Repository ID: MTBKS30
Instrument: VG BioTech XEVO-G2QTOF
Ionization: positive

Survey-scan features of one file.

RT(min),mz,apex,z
6.09,441.302,5.8e2,1
6.11,535.230,5.9e2,-
6.15,224.163,4.9e2,-
6.16,441.302,1.2e3,-
6.17,567.231,7.3e2,-
6.17,287.238,1.3e3,-
6.18,551.234,7.5e2,-
6.19,569.243,1.0e3,-
6.20,425.301,4.6e2,-
6.20,550.225,5.7e2,-
6.21,568.231,4.6e2,-
6.21,549.274,4.7e2,1
6.21,301.217,9.3e2,-
6.21,425.308,5.7e2,1
6.22,407.294,6.4e2,-
6.23,226.183,8.5e2,-
6.23,443.318,6.5e2,-
6.26,453.268,5.8e2,-
6.26,551.233,1.5e3,1
6.27,287.237,1.1e3,-
6.27,123.080,5.9e2,-
6.27,425.164,5.5e2,-
6.27,125.096,8.1e2,-
6.27,261.219,7.2e2,-
6.28,261.223,5.1e2,-
6.28,547.200,4.8e2,-
6.28,435.253,6.2e2,-
6.29,269.227,9.5e2,-
6.29,471.280,5.5e2,-
6.29,551.218,5.0e2,-
6.30,269.222,5.8e2,-
6.30,311.236,4.8e2,-
6.30,707.377,5.9e2,-
6.31,707.358,5.8e2,-
6.32,535.238,6.4e2,1
6.32,707.367,5.8e2,-
6.32,269.225,4.9e2,-
6.33,455.280,7.5e2,1
6.33,437.269,6.4e2,-
6.34,453.272,4.8e2,-
6.34,112.018,7.5e2,-
6.35,285.184,1.2e3,-
6.35,534.343,6.6e2,-
6.35,506.305,5.4e2,-
6.35,425.300,5.0e2,-
6.36,506.314,7.7e2,-
6.37,453.264,1.2e3,-
6.37,613.311,5.1e2,1
6.37,425.305,8.8e2,-
6.38,451.253,6.8e2,-
6.39,425.301,6.1e2,-
6.40,452.248,5.7e2,-
6.40,974.550,1.0e3,-
6.40,287.238,5.1e2,-
6.41,433.242,8.6e2,-
6.41,1011.487,8.6e2,-
6.41,990.546,7.8e2,1
6.41,286.190,6.1e2,-
6.41,975.545,5.7e2,-
6.41,267.175,1.4e3,-
6.42,185.081,1.4e3,1
6.42,139.075,1.1e3,-
6.42,990.558,1.0e3,1
6.42,1012.491,5.0e2,-
6.42,433.237,7.8e2,-
6.42,158.003,6.6e2,-
6.42,470.252,5.0e2,-
6.42,991.584,5.9e2,-
6.42,974.545,1.2e3,-
6.42,990.580,4.9e2,-
6.43,287.238,6.5e2,-
6.43,532.328,9.3e2,-
6.43,167.070,6.4e2,-
6.43,505.305,5.9e2,-
6.43,525.228,9.2e2,-
6.43,470.261,5.9e2,-
6.43,516.204,4.8e2,-
6.43,269.225,7.3e2,-
6.44,505.297,7.3e2,-
6.44,974.542,6.4e2,-
6.44,516.214,4.9e2,-
6.44,533.328,4.6e2,-
6.45,287.238,8.3e2,-
6.45,515.214,9.3e2,1
6.48,158.961,1.1e3,-
6.48,285.187,4.6e2,-
6.48,440.287,6.2e2,-
6.50,457.294,6.4e2,-
6.51,425.306,5.0e2,1
6.52,267.175,7.2e2,-
6.53,471.274,5.9e2,-
6.54,525.270,5.4e2,1
6.57,158.003,6.0e2,-
6.65,259.205,6.3e2,-
6.67,609.268,1.3e3,1
6.67,610.269,5.1e2,-
6.68,269.226,8.2e2,-
6.69,235.206,6.2e2,-
6.69,287.236,9.7e2,-
6.70,504.294,5.6e2,1
